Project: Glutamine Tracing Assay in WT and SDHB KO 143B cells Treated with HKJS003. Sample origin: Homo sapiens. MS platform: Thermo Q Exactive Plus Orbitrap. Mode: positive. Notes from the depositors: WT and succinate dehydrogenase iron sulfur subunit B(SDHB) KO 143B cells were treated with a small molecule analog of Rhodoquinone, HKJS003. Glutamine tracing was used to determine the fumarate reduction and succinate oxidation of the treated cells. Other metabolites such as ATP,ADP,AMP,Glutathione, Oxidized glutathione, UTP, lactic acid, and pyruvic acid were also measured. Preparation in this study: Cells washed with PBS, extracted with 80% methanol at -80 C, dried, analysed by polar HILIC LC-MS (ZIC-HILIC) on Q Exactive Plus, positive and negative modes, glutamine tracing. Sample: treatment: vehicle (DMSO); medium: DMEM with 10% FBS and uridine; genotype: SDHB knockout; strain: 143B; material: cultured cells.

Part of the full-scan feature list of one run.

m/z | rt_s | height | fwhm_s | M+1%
173.092 | 433 | 8.3e5 | 13 | 7
146.118 | 435 | 9.4e6 | 13 | 0
88.076 | 435 | 3.6e6 | 53 | -
160.133 | 435 | 1.1e6 | 13 | 9
147.121 | 435 | 7.1e5 | 13 | -
203.053 | 435 | 5.6e5 | 17 | 8
144.102 | 437 | 7.5e5 | 13 | 9
274.187 | 438 | 5.1e5 | 14 | 13
175.108 | 440 | 1.9e6 | 13 | 7
188.035 | 440 | 1.3e6 | 10 | 6
166.053 | 441 | 6.7e6 | 12 | 5
149.027 | 441 | 7.9e5 | 12 | 7
74.097 | 443 | 1.4e7 | 10 | -
86.097 | 443 | 8.2e5 | 32 | -
111.092 | 443 | 7.7e5 | 39 | -
104.107 | 443 | 6.9e5 | 7 | -
74.097 | 446 | 1.3e7 | 6 | -
269.040 | 446 | 7.6e5 | 10 | 7
247.058 | 447 | 3.6e6 | 9 | 6
90.092 | 447 | 5.8e5 | 65 | 6
168.077 | 449 | 8.7e5 | 10 | 9
448.051 | 459 | 6.4e5 | 14 | -
713.067 | 460 | 2.2e6 | 13 | 7
711.070 | 460 | 1.9e6 | 13 | 7
338.050 | 460 | 1.3e6 | 13 | -
340.047 | 460 | 1.1e6 | 13 | -
717.061 | 460 | 1.1e6 | 13 | -
446.054 | 460 | 1.0e6 | 14 | -
499.057 | 460 | 1.0e6 | 13 | -
444.057 | 460 | 9.6e5 | 13 | -
709.073 | 460 | 9.6e5 | 13 | 8
497.060 | 460 | 7.5e5 | 13 | -
501.054 | 460 | 7.3e5 | 13 | -
336.053 | 460 | 6.5e5 | 13 | -
285.047 | 460 | 5.5e5 | 13 | -
177.044 | 460 | 5.5e5 | 13 | -
179.041 | 460 | 5.0e5 | 13 | -
74.061 | 463 | 2.2e6 | 4 | -
282.118 | 463 | 7.9e5 | 12 | 14
102.055 | 464 | 7.1e6 | 6 | -
289.157 | 466 | 1.1e6 | 11 | -
146.165 | 466 | 7.5e5 | 6 | -
212.095 | 467 | 1.9e7 | 33 | 9
164.030 | 467 | 1.5e6 | 11 | 4
104.071 | 467 | 7.4e5 | 23 | -
170.093 | 469 | 1.7e6 | 14 | -
203.053 | 469 | 1.2e6 | 11 | 6
263.074 | 469 | 9.0e5 | 10 | 9
260.172 | 469 | 7.3e5 | 11 | 14
406.132 | 469 | 5.8e5 | 10 | 17
234.077 | 470 | 4.0e6 | 10 | 8
250.051 | 470 | 8.7e5 | 10 | 11
391.102 | 470 | 8.6e5 | 9 | 13
194.103 | 470 | 6.2e5 | 14 | -
120.066 | 472 | 6.5e7 | 13 | 5
74.097 | 472 | 1.6e7 | 24 | -
102.055 | 472 | 1.3e7 | 10 | 5
74.061 | 472 | 1.2e7 | 13 | -
88.076 | 472 | 3.5e6 | 13 | -
132.066 | 473 | 2.5e6 | 6 | -
251.124 | 473 | 1.3e6 | 10 | 11
335.095 | 473 | 8.8e5 | 9 | 19
110.072 | 474 | 4.2e6 | 7 | 6
225.173 | 474 | 7.6e5 | 60 | -
86.097 | 474 | 6.2e5 | 13 | -
156.077 | 476 | 1.8e7 | 10 | 7
280.092 | 477 | 3.2e7 | 11 | 9
104.107 | 477 | 5.4e6 | 9 | -
296.066 | 477 | 4.3e6 | 17 | 11
269.095 | 477 | 6.7e5 | 9 | -
221.019 | 477 | 6.7e5 | 14 | -
86.061 | 477 | 5.9e5 | 20 | -
90.055 | 479 | 4.9e6 | 6 | -
537.195 | 480 | 1.5e7 | 13 | 19
132.066 | 480 | 4.9e6 | 10 | 8
397.646 | 480 | 9.3e5 | 13 | 46
526.198 | 482 | 4.6e6 | 10 | 53
654.749 | 482 | 1.8e6 | 11 | 54
665.746 | 482 | 1.0e6 | 7 | 44
258.152 | 482 | 7.0e5 | 13 | -
133.080 | 483 | 8.9e6 | 13 | 2
794.298 | 483 | 3.0e6 | 9 | 30
184.073 | 483 | 2.6e6 | 16 | -
133.074 | 483 | 2.5e6 | 13 | -
389.180 | 483 | 1.8e6 | 13 | 18
336.087 | 483 | 1.6e6 | 16 | -
114.067 | 483 | 1.3e6 | 14 | 12
446.159 | 483 | 1.1e6 | 20 | -
523.199 | 483 | 6.3e5 | 13 | -
262.605 | 483 | 5.2e5 | 10 | -
258.110 | 484 | 6.2e8 | 14 | 9
132.077 | 484 | 1.9e8 | 14 | 0
515.213 | 484 | 4.0e7 | 11 | 18
104.107 | 484 | 1.2e7 | 13 | 5
284.106 | 484 | 3.7e6 | 14 | 10
262.103 | 484 | 3.3e6 | 9 | -
362.084 | 484 | 2.7e6 | 14 | -
259.108 | 484 | 2.1e6 | 14 | -
553.169 | 484 | 1.3e6 | 11 | 15
125.000 | 484 | 1.2e6 | 16 | -
772.316 | 484 | 1.2e6 | 9 | -
283.110 | 484 | 1.1e6 | 14 | -
261.604 | 484 | 7.0e5 | 11 | -
361.087 | 484 | 6.4e5 | 14 | -
91.052 | 486 | 2.2e6 | 11 | -
136.076 | 486 | 9.7e5 | 16 | -
147.076 | 487 | 3.0e6 | 4 | -
135.060 | 487 | 1.9e6 | 4 | -
230.186 | 487 | 5.4e5 | 11 | -
89.055 | 489 | 2.6e7 | 4 | -
130.159 | 489 | 5.2e6 | 13 | -
86.097 | 489 | 9.2e5 | 21 | -
258.066 | 489 | 6.1e5 | 13 | -
110.072 | 491 | 3.4e6 | 8 | -
129.066 | 491 | 2.2e6 | 13 | -
316.140 | 491 | 1.3e6 | 13 | -
405.209 | 491 | 8.6e5 | 10 | -
107.079 | 493 | 9.3e6 | 6 | -
138.068 | 493 | 2.6e6 | 6 | -
146.165 | 493 | 1.2e6 | 61 | -
229.118 | 493 | 6.3e5 | 10 | -
89.055 | 494 | 1.2e8 | 7 | -
154.096 | 494 | 2.0e6 | 13 | -
136.071 | 494 | 1.9e6 | 13 | -
72.081 | 494 | 1.3e6 | 17 | -
154.077 | 494 | 1.1e6 | 11 | -
154.099 | 494 | 1.0e6 | 16 | -
136.059 | 496 | 4.0e6 | 17 | 6
135.067 | 496 | 3.8e6 | 11 | -
154.071 | 496 | 6.9e5 | 16 | -
136.050 | 496 | 5.9e5 | 16 | -
87.049 | 496 | 5.6e5 | 13 | -
147.076 | 497 | 2.4e7 | 14 | 6
130.050 | 497 | 2.3e7 | 14 | 7
74.097 | 497 | 1.5e7 | 10 | -
126.022 | 497 | 1.0e7 | 16 | -
153.090 | 497 | 9.3e6 | 16 | -
170.058 | 497 | 6.7e6 | 13 | 5
107.066 | 497 | 2.3e6 | 14 | -
134.057 | 497 | 2.0e6 | 16 | -
110.027 | 497 | 1.4e6 | 14 | -
307.167 | 497 | 8.6e5 | 17 | -
154.087 | 499 | 7.1e8 | 16 | 0
136.064 | 499 | 6.3e8 | 14 | 0
89.055 | 499 | 1.5e8 | 13 | -
177.090 | 499 | 3.9e7 | 14 | 3
153.084 | 499 | 3.1e7 | 16 | -
135.061 | 499 | 2.7e7 | 14 | -
107.079 | 499 | 1.3e7 | 8 | -
88.052 | 499 | 5.3e6 | 14 | -
84.045 | 499 | 4.9e6 | 14 | -
152.081 | 499 | 2.3e6 | 13 | -
176.087 | 499 | 1.4e6 | 16 | -
171.076 | 499 | 1.4e6 | 14 | -
180.103 | 499 | 7.6e5 | 11 | -
82.052 | 499 | 7.5e5 | 13 | -
148.074 | 499 | 7.4e5 | 13 | -
152.093 | 499 | 5.9e5 | 13 | -
664.117 | 500 | 7.1e6 | 13 | 32
146.092 | 500 | 3.0e6 | 14 | -
83.060 | 500 | 1.4e6 | 14 | -
167.049 | 500 | 6.3e5 | 14 | -
118.053 | 500 | 5.5e5 | 13 | -
123.056 | 501 | 2.4e6 | 14 | -
136.077 | 501 | 1.8e6 | 17 | -
74.097 | 503 | 1.7e7 | 7 | -
137.068 | 503 | 7.8e5 | 17 | -
138.068 | 504 | 2.4e6 | 6 | -
176.069 | 506 | 5.2e6 | 18 | -
111.092 | 506 | 8.9e5 | 43 | -
158.059 | 506 | 6.9e5 | 20 | -
244.166 | 506 | 5.0e5 | 30 | -
139.123 | 507 | 1.6e6 | 123 | -
196.085 | 507 | 9.8e5 | 10 | -
190.071 | 507 | 8.2e5 | 10 | -
234.077 | 507 | 5.8e5 | 9 | -
88.076 | 508 | 4.1e6 | 6 | -
72.081 | 508 | 1.3e6 | 7 | -
195.088 | 508 | 1.2e6 | 10 | -
115.123 | 508 | 6.5e5 | 65 | -
113.108 | 510 | 2.1e6 | 153 | -
86.097 | 510 | 7.3e5 | 16 | -
90.055 | 511 | 5.1e6 | 11 | -
346.047 | 511 | 6.9e5 | 18 | -
130.159 | 513 | 6.4e6 | 35 | -
361.183 | 514 | 1.6e6 | 13 | 12
88.058 | 516 | 4.2e6 | 6 | -
330.073 | 516 | 3.4e6 | 17 | -
150.067 | 516 | 7.4e5 | 4 | -
110.072 | 517 | 5.9e6 | 14 | 6
133.060 | 517 | 2.1e6 | 6 | -
227.114 | 517 | 1.2e6 | 14 | 11
83.061 | 517 | 7.6e5 | 20 | -
333.083 | 517 | 5.2e5 | 16 | -
308.091 | 518 | 4.2e7 | 13 | 7
313.108 | 518 | 3.6e7 | 13 | -
314.105 | 518 | 2.4e7 | 13 | 2
156.077 | 518 | 2.1e7 | 33 | 7
309.088 | 518 | 9.2e6 | 13 | -
118.087 | 518 | 8.9e6 | 37 | -
